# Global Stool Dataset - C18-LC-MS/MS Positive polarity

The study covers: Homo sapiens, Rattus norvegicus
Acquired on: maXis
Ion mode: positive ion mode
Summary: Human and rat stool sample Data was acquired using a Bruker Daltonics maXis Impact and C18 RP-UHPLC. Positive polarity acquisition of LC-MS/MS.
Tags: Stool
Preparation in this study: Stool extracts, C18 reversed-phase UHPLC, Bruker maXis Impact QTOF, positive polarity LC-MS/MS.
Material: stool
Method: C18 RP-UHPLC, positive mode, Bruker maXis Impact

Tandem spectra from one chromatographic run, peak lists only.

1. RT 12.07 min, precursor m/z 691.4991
137.065 106;
149.112 116;
155.015 94;
175.145 118;
185.011 121;
189.125 133;
226.953 96;
282.287 116;
297.251 115;
314.996 121;
321.158 118;
341.214 98;
344.910 98;
345.217 101;
358.189 108;
364.282 116;
381.275 104;
385.385 103;
387.088 121;
409.089 99;
445.775 109;
447.691 109;
459.668 104;
484.224 109;
485.347 126;
513.258 99;
588.171 116;
691.501 1000

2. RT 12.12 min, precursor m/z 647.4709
107.043 95;
139.050 144;
155.012 156;
156.008 102;
158.998 106;
171.110 115;
193.106 97;
201.124 102;
243.099 105;
279.069 97;
293.217 100;
309.027 129;
330.164 123;
332.842 105;
339.157 98;
342.253 95;
344.245 126;
351.244 93;
365.303 103;
369.231 116;
373.242 111;
427.323 103;
553.829 118;
561.569 115;
610.398 128;
626.269 100;
644.330 119;
647.467 1000

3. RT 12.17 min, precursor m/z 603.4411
135.101 110;
138.093 114;
140.069 228;
158.957 108;
167.080 119;
167.104 211;
176.904 119;
182.917 131;
192.088 127;
202.915 104;
218.067 118;
225.029 118;
241.848 121;
247.066 125;
254.056 129;
297.371 118;
301.152 162;
319.254 110;
321.245 119;
327.228 127;
327.289 110;
335.258 104;
353.184 106;
465.032 114;
476.205 118;
477.277 104;
599.039 108;
603.442 1000

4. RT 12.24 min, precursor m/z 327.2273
91.052 84;
97.097 68;
105.069 61;
107.092 81;
109.086 58;
119.090 61;
141.132 66;
145.098 148;
153.127 66;
167.088 74;
174.985 84;
186.224 63;
187.102 63;
233.905 69;
239.145 78;
255.917 64;
261.893 78;
263.887 79;
267.266 66;
282.122 69;
282.296 60;
305.988 68;
309.170 60;
309.219 59;
310.899 72;
325.063 75;
325.242 102;
327.231 1000

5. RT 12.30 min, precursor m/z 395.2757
116.980 414;
139.001 231;
145.013 280;
155.002 304;
156.980 357;
158.993 351;
160.992 343;
167.037 224;
170.994 555;
173.011 659;
174.000 249;
174.991 1000;
176.985 257;
183.040 243;
185.013 237;
189.004 398;
191.006 333;
195.066 241;
199.002 308;
199.025 382;
201.022 308;
203.020 243;
209.078 235;
213.046 298;
309.159 271;
313.172 374;
329.175 247;
395.277 304

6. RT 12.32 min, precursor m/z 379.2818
98.973 72;
126.985 64;
137.074 60;
151.094 66;
154.992 71;
154.999 64;
157.019 71;
171.180 76;
174.993 61;
184.892 60;
185.152 69;
186.002 60;
188.969 60;
209.117 66;
211.050 68;
213.007 62;
231.059 81;
234.109 64;
261.233 60;
275.227 59;
280.210 66;
295.194 78;
305.236 149;
331.215 96;
359.928 70;
361.083 61;
377.373 64;
379.283 1000

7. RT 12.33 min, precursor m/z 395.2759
98.972 352;
116.971 353;
131.000 224;
142.998 479;
146.993 210;
155.015 237;
155.033 325;
156.980 410;
157.015 309;
158.995 729;
167.035 265;
170.995 549;
173.010 585;
174.990 1000;
176.985 221;
181.046 208;
184.985 541;
185.011 356;
186.016 246;
189.005 509;
198.999 265;
199.025 284;
203.020 251;
207.069 252;
209.086 241;
213.043 372;
313.165 374;
331.177 322

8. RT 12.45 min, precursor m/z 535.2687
170.062 31;
173.125 29;
192.993 27;
237.149 30;
284.196 27;
285.966 33;
289.187 28;
313.220 27;
328.357 29;
409.141 27;
414.089 35;
433.189 27;
434.200 32;
434.238 33;
435.256 70;
447.223 58;
448.229 31;
448.273 42;
462.235 72;
464.283 29;
497.269 36;
506.240 43;
507.278 112;
508.285 49;
509.317 41;
521.249 29;
533.238 44;
535.269 1000

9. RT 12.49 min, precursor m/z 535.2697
157.102 61;
159.117 35;
163.150 37;
169.968 32;
209.045 35;
253.117 32;
256.181 36;
283.181 94;
295.208 36;
311.219 49;
355.277 37;
395.257 153;
419.225 37;
433.238 39;
434.192 39;
435.252 148;
436.252 39;
441.216 35;
447.224 71;
447.265 39;
462.258 34;
502.484 41;
506.230 52;
507.277 150;
508.266 58;
532.698 38;
533.249 42;
535.269 1000

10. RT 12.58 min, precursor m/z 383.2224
95.087 86;
97.100 94;
114.086 84;
125.101 98;
132.994 68;
135.116 73;
149.130 116;
156.971 62;
163.145 103;
168.996 80;
172.989 112;
173.025 76;
173.992 85;
183.040 87;
184.170 85;
185.005 83;
186.982 73;
187.002 94;
189.005 103;
190.996 96;
203.002 72;
214.258 103;
215.040 73;
303.299 120;
338.334 189;
339.150 62;
342.190 72;
383.222 1000

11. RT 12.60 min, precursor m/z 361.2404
105.031 103;
108.098 148;
115.019 125;
119.011 136;
121.075 148;
123.117 115;
136.073 123;
140.993 132;
141.030 113;
143.016 1000;
145.016 177;
147.046 134;
160.071 119;
163.070 128;
166.015 132;
174.076 134;
175.044 195;
176.035 123;
185.131 107;
189.165 161;
223.157 109;
229.042 113;
232.897 105;
253.120 105;
267.270 121;
291.127 115;
339.210 103;
357.233 125

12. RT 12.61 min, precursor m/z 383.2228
97.095 73;
107.084 52;
114.093 75;
121.099 76;
130.997 65;
137.132 88;
142.990 58;
154.993 58;
156.986 68;
163.150 58;
167.149 77;
169.005 53;
170.997 58;
172.988 90;
173.024 56;
174.986 135;
176.984 59;
185.001 68;
189.004 72;
193.005 62;
199.017 53;
201.018 101;
215.030 62;
321.316 73;
337.142 58;
338.177 57;
338.344 90;
383.223 1000

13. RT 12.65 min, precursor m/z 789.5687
148.008 66;
184.074 88;
205.110 66;
213.167 64;
293.201 71;
314.020 81;
325.231 79;
340.193 64;
342.172 64;
361.320 88;
365.113 76;
381.357 82;
382.289 67;
393.312 109;
395.255 132;
396.257 97;
397.254 66;
398.273 88;
406.329 66;
415.278 116;
418.254 68;
431.090 68;
453.260 72;
460.307 68;
626.597 65;
762.029 65;
787.548 1000;
789.564 925

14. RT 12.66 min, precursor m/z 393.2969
107.084 90;
111.045 92;
115.968 96;
116.977 95;
137.041 96;
148.119 129;
158.997 236;
167.036 104;
170.989 178;
173.009 177;
174.992 123;
185.013 112;
191.106 110;
195.066 90;
199.029 107;
205.027 95;
210.176 123;
229.028 96;
257.038 249;
257.063 95;
305.239 129;
306.137 90;
319.776 101;
337.259 111;
345.216 108;
349.232 148;
355.230 116;
393.301 1000

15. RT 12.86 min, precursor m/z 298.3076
69.089 104;
102.087 147;
108.088 156;
116.101 121;
119.962 109;
137.130 104;
147.114 105;
150.034 116;
153.028 128;
157.101 163;
159.110 123;
169.098 93;
170.990 95;
196.182 102;
212.894 100;
213.870 100;
214.853 93;
215.892 146;
219.210 95;
220.876 100;
239.123 125;
243.173 93;
245.077 96;
256.073 121;
256.264 96;
258.260 105;
269.826 107;
298.309 1000

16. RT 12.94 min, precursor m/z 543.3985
129.142 867;
146.091 720;
149.134 707;
162.916 907;
166.062 841;
166.867 640;
175.119 841;
184.071 707;
197.071 694;
217.003 760;
233.191 827;
239.016 680;
283.028 774;
300.129 894;
308.147 800;
313.220 854;
336.081 933;
356.287 667;
363.296 667;
375.109 694;
383.288 667;
402.123 654;
410.832 747;
488.173 1000;
501.313 827;
502.983 734;
541.145 667;
541.336 760

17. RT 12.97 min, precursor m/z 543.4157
113.067 123;
144.068 147;
154.083 109;
164.982 113;
188.933 125;
220.832 113;
234.048 99;
235.058 121;
237.114 105;
263.041 111;
287.206 101;
294.945 113;
297.192 127;
298.972 99;
309.111 119;
312.060 153;
330.233 129;
343.910 121;
395.091 101;
415.271 135;
445.733 107;
467.276 105;
473.393 109;
491.335 121;
502.591 133;
508.342 101;
525.059 113;
543.411 1000

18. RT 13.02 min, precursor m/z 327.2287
115.964 107;
126.970 99;
135.110 90;
136.126 116;
151.146 95;
156.977 92;
165.106 151;
187.115 104;
192.979 110;
207.121 90;
213.172 87;
213.199 99;
215.891 108;
216.868 86;
233.903 229;
235.068 93;
238.873 113;
246.897 96;
254.026 90;
257.022 89;
263.882 104;
271.137 86;
282.105 96;
285.283 124;
295.205 101;
298.925 98;
325.220 211;
327.229 1000

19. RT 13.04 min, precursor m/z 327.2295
107.093 70;
109.101 74;
116.961 69;
121.027 91;
121.107 69;
125.097 74;
148.972 67;
207.124 68;
210.890 67;
214.251 67;
215.876 69;
215.896 94;
216.906 88;
218.884 83;
222.881 96;
233.896 143;
238.876 179;
240.900 88;
243.883 72;
251.892 69;
251.921 70;
252.915 79;
263.890 79;
280.861 97;
282.278 111;
284.270 84;
325.207 68;
327.228 1000

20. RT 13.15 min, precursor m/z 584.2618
227.114 55;
253.139 31;
269.104 39;
286.131 198;
287.138 37;
297.121 94;
299.139 1000;
300.142 225;
301.154 162;
584.257 45

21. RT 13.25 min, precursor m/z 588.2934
273.159 40;
288.146 292;
289.149 59;
299.137 66;
301.154 1000;
302.157 186;
588.292 35

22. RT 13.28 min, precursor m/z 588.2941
273.121 40;
288.146 294;
289.149 44;
299.138 55;
301.155 1000;
302.157 198;
588.292 32

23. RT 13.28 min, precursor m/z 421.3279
98.976 102;
127.057 107;
145.019 110;
152.995 162;
153.021 140;
154.980 119;
155.011 110;
155.036 111;
156.978 113;
165.128 102;
167.005 104;
167.040 113;
172.984 105;
174.992 315;
177.008 100;
181.057 142;
184.984 191;
185.006 126;
187.020 196;
195.066 140;
199.027 285;
223.097 132;
243.084 154;
317.155 118;
341.272 116;
355.226 100;
419.263 115;
421.328 1000

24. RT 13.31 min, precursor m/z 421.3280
119.090 68;
130.965 72;
130.998 116;
139.073 141;
144.983 74;
149.098 91;
151.004 81;
158.994 152;
160.977 82;
170.995 83;
173.010 208;
173.811 71;
174.987 114;
181.058 114;
183.043 77;
185.006 81;
189.007 135;
197.141 71;
199.017 122;
209.085 104;
213.041 78;
341.195 108;
353.269 69;
359.217 103;
361.212 77;
375.288 82;
419.340 78;
421.327 1000

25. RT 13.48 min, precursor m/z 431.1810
134.065 83;
136.983 86;
145.098 83;
151.072 151;
155.034 93;
160.965 96;
164.085 90;
169.046 90;
179.148 86;
179.191 101;
191.108 149;
193.178 99;
201.042 91;
203.093 91;
219.163 87;
260.031 99;
261.046 89;
279.148 84;
296.719 84;
327.241 89;
389.159 96;
391.885 116;
401.138 86;
413.131 91;
415.148 154;
416.156 104;
429.301 129;
431.178 1000

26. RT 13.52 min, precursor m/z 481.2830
91.974 82;
109.105 81;
121.101 96;
140.067 120;
149.922 88;
150.065 81;
175.156 83;
179.177 81;
184.890 82;
213.161 74;
223.219 81;
223.927 82;
229.153 85;
236.970 79;
253.035 86;
256.239 83;
272.155 79;
275.128 85;
279.142 73;
321.228 79;
335.051 79;
343.221 74;
354.096 79;
390.140 83;
409.889 82;
425.147 74;
437.244 74;
481.285 1000

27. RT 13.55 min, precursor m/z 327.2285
109.102 61;
115.964 124;
116.989 68;
117.959 100;
138.970 62;
143.090 70;
148.087 71;
156.988 64;
187.112 59;
194.074 67;
204.867 67;
209.152 74;
210.890 62;
217.881 60;
220.866 107;
230.144 115;
234.912 71;
235.886 100;
243.890 112;
251.909 63;
253.905 65;
256.268 61;
259.187 65;
281.174 61;
283.154 70;
284.310 60;
325.211 109;
327.228 1000

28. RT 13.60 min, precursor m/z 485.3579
130.061 109;
131.933 106;
136.107 97;
138.869 95;
151.075 122;
165.092 97;
173.008 122;
186.224 111;
199.037 102;
217.190 97;
255.161 100;
265.248 122;
281.111 95;
291.225 102;
302.939 102;
307.045 97;
307.084 119;
311.285 111;
315.161 104;
315.207 102;
369.120 100;
411.242 124;
412.041 119;
441.233 162;
441.270 99;
455.127 104;
483.383 102;
485.355 1000

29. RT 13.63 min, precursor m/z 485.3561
107.086 99;
109.101 117;
117.946 113;
120.961 96;
121.101 106;
135.080 96;
135.114 112;
163.159 101;
169.996 98;
179.097 110;
188.022 106;
197.129 113;
215.098 106;
235.126 110;
246.142 122;
261.079 105;
262.207 154;
264.869 96;
284.112 92;
327.231 94;
396.258 106;
403.226 92;
409.089 112;
411.162 92;
465.375 142;
470.802 94;
479.285 94;
485.360 1000

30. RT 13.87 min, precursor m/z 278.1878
103.058 102;
105.071 279;
115.966 98;
117.144 110;
119.086 98;
121.024 142;
130.072 110;
149.022 1000;
149.066 195;
150.028 98;
170.095 107;
172.105 115;
185.125 104;
186.129 483;
200.160 130;
201.151 163;
205.094 130;
206.093 118;
214.990 94;
221.120 163;
223.133 94;
233.116 102;
234.126 593;
235.139 228;
249.150 124;
262.160 302;
263.166 156;
278.188 523

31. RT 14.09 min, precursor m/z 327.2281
124.094 70;
138.104 83;
149.073 73;
158.959 102;
161.094 88;
173.008 119;
179.002 75;
186.217 70;
188.966 69;
193.062 85;
197.096 83;
202.872 76;
203.871 78;
215.888 76;
217.878 89;
218.872 72;
225.882 69;
228.890 69;
230.861 119;
233.901 117;
235.897 119;
236.876 71;
245.885 125;
251.907 104;
261.896 83;
271.241 70;
325.215 160;
327.228 1000

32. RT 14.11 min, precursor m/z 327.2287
116.972 61;
128.146 58;
144.137 59;
158.966 150;
158.997 76;
168.099 63;
169.108 60;
186.214 75;
188.150 61;
192.871 107;
196.126 58;
207.126 63;
210.884 82;
215.894 64;
222.863 58;
223.867 61;
227.897 64;
228.889 80;
233.896 120;
238.878 77;
240.878 89;
251.901 58;
253.911 78;
284.276 59;
296.090 66;
311.081 65;
325.214 106;
327.229 1000

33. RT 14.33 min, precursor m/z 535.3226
113.134 99;
126.093 97;
135.112 124;
140.045 135;
171.120 95;
174.990 111;
179.960 122;
228.089 129;
239.117 99;
248.997 111;
263.877 109;
264.817 108;
280.861 99;
297.987 95;
301.224 136;
308.978 102;
318.839 122;
336.809 178;
345.375 131;
371.208 122;
377.168 109;
381.790 171;
408.784 264;
426.786 108;
451.822 104;
521.145 97;
533.410 108;
535.323 1000

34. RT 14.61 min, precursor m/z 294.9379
97.947 111;
112.071 97;
114.089 197;
115.963 957;
117.960 1000;
119.955 388;
121.949 92;
126.956 99;
133.976 162;
134.987 92;
135.117 121;
146.991 99;
152.152 99;
159.092 121;
168.012 97;
182.183 92;
212.955 99;
213.938 212;
216.079 94;
229.958 174;
231.952 234;
235.138 108;
248.227 96;
248.963 97;
252.969 106;
256.140 111;
292.108 109;
293.302 104

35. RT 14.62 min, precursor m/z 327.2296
115.964 146;
117.959 145;
118.972 97;
121.090 70;
133.103 62;
155.005 61;
158.965 73;
192.873 67;
193.876 62;
199.018 63;
210.885 80;
215.822 83;
215.888 95;
217.884 64;
220.872 86;
228.896 81;
230.879 110;
232.876 85;
233.903 149;
238.874 99;
243.886 177;
253.903 103;
256.890 70;
261.903 90;
275.000 64;
279.903 97;
325.215 178;
327.230 1000

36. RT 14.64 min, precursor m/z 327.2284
98.961 141;
112.084 101;
117.956 86;
126.059 105;
144.957 95;
149.015 84;
150.070 94;
158.965 141;
163.073 82;
175.085 82;
192.874 146;
204.873 93;
210.915 97;
215.886 178;
217.883 107;
222.063 88;
222.865 94;
232.877 97;
233.897 112;
235.893 193;
243.881 180;
251.904 142;
251.928 86;
261.900 146;
279.895 86;
308.221 82;
325.212 203;
327.228 1000

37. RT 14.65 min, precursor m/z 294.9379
105.072 117;
114.091 189;
115.965 1000;
116.970 117;
116.987 110;
117.960 752;
119.955 344;
126.965 91;
127.955 107;
133.972 122;
137.962 108;
150.997 150;
158.965 139;
168.974 89;
180.009 110;
194.113 98;
211.048 115;
211.949 136;
213.946 113;
214.126 103;
229.962 364;
231.955 227;
247.963 134;
249.955 124;
250.160 96;
255.171 98;
293.097 98;
293.122 93

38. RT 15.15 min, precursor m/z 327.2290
102.951 74;
115.963 223;
128.989 86;
202.868 119;
210.883 170;
211.857 82;
212.875 80;
215.148 82;
215.890 203;
217.879 102;
218.881 131;
220.866 90;
228.898 115;
230.863 238;
230.888 166;
233.895 174;
235.903 86;
236.886 121;
243.883 237;
244.893 91;
245.876 165;
253.902 145;
256.920 80;
262.014 75;
263.893 77;
279.910 99;
325.224 184;
327.229 1000

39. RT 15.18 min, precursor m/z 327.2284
98.961 84;
115.966 80;
117.958 134;
142.994 82;
184.987 86;
202.864 90;
210.107 85;
210.882 118;
213.891 81;
215.884 112;
215.938 98;
217.878 82;
220.867 229;
222.863 102;
228.894 107;
232.871 108;
233.900 174;
234.879 93;
234.904 102;
235.893 86;
238.879 118;
243.887 154;
245.882 177;
246.879 135;
255.895 85;
261.898 81;
325.215 194;
327.229 1000

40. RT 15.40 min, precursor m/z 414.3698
116.054 106;
162.047 92;
172.107 102;
172.131 113;
174.988 119;
175.011 108;
202.112 94;
206.019 132;
207.007 113;
211.117 100;
233.987 100;
244.174 111;
251.066 98;
279.082 96;
287.860 102;
292.190 96;
292.897 104;
301.163 106;
321.083 111;
340.194 104;
342.202 102;
345.165 98;
345.234 108;
346.248 102;
369.246 96;
371.174 119;
398.318 157;
414.370 1000

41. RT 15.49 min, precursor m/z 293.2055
58.036 98;
115.964 1000;
116.970 102;
117.958 805;
119.090 121;
119.960 166;
126.966 129;
133.971 214;
135.970 107;
138.956 104;
156.983 112;
158.960 216;
160.036 109;
184.987 98;
205.121 120;
207.122 107;
208.101 98;
211.945 220;
213.941 114;
224.123 96;
229.955 445;
231.945 155;
241.085 107;
247.973 130;
263.145 107;
274.216 118;
275.108 98;
291.278 112

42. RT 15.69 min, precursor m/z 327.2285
115.965 228;
116.047 100;
116.975 87;
126.860 89;
194.871 104;
202.860 98;
203.867 84;
206.864 76;
211.883 82;
214.172 79;
215.887 236;
217.881 102;
217.908 99;
220.867 148;
222.860 109;
230.892 122;
233.901 84;
234.892 102;
235.894 242;
238.881 104;
240.871 101;
242.993 87;
243.885 127;
247.864 127;
253.905 197;
261.893 122;
309.100 78;
327.228 1000

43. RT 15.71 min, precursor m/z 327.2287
115.965 161;
117.960 210;
118.969 145;
119.960 89;
126.969 107;
128.033 100;
158.959 83;
192.872 188;
193.874 85;
194.863 143;
200.150 94;
210.882 278;
215.896 104;
216.892 89;
217.884 85;
220.866 153;
222.872 150;
223.881 94;
228.898 121;
229.927 90;
233.903 173;
234.896 115;
238.877 174;
242.978 85;
251.911 119;
261.900 197;
325.211 120;
327.228 1000

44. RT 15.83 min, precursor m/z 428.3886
115.968 102;
116.058 96;
135.082 93;
158.961 249;
159.075 94;
164.031 109;
173.076 113;
174.988 107;
184.989 118;
189.014 123;
197.898 111;
203.022 109;
205.078 113;
208.994 93;
221.083 118;
272.103 100;
281.058 114;
281.111 94;
294.935 118;
338.326 142;
358.199 107;
361.960 100;
371.101 94;
381.294 111;
403.324 125;
413.370 105;
423.682 118;
428.388 1000

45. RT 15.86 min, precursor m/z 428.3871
78.088 89;
117.985 105;
133.994 95;
138.093 82;
154.992 93;
158.963 98;
159.055 82;
167.024 95;
170.030 92;
177.013 75;
181.053 76;
185.009 70;
187.011 82;
200.955 70;
206.030 81;
215.180 82;
235.241 75;
247.100 78;
255.066 73;
261.188 89;
287.119 82;
307.195 69;
362.225 92;
412.340 90;
426.277 70;
426.365 89;
426.469 76;
428.389 1000

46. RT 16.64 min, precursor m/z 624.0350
393.970 44;
475.994 49;
477.990 54;
540.004 124;
558.018 63;
622.029 1000

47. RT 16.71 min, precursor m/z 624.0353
331.953 34;
393.969 40;
413.975 37;
415.974 35;
455.986 45;
475.993 36;
477.989 85;
540.005 149;
541.007 39;
558.014 55;
622.029 1000;
624.031 43

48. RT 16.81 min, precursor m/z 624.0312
393.971 32;
415.972 37;
455.986 45;
477.988 77;
540.003 149;
558.013 62;
622.029 1000;
624.035 36

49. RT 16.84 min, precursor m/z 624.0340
393.972 41;
455.984 45;
475.993 44;
477.986 52;
540.004 155;
558.017 59;
622.029 1000

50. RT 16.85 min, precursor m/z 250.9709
76.100 86;
98.945 86;
99.984 131;
110.058 91;
113.963 274;
114.972 91;
115.960 1000;
116.004 110;
116.959 131;
117.853 87;
117.960 103;
118.995 157;
121.953 96;
128.941 96;
133.971 551;
141.023 90;
150.989 87;
159.012 87;
161.001 89;
170.959 94;
171.006 91;
171.120 93;
174.987 89;
184.933 100;
207.034 127;
211.992 101;
218.272 89;
221.935 122

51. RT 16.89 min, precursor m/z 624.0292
393.970 43;
455.986 37;
475.990 52;
477.989 68;
540.005 160;
541.005 39;
558.014 51;
622.029 1000

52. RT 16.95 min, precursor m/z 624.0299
393.966 41;
455.986 36;
475.993 44;
477.988 65;
540.006 166;
558.016 67;
622.029 1000

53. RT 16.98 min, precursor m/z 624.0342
393.969 54;
415.973 32;
455.988 31;
475.991 47;
477.987 59;
540.004 157;
558.013 66;
622.029 1000;
624.035 36
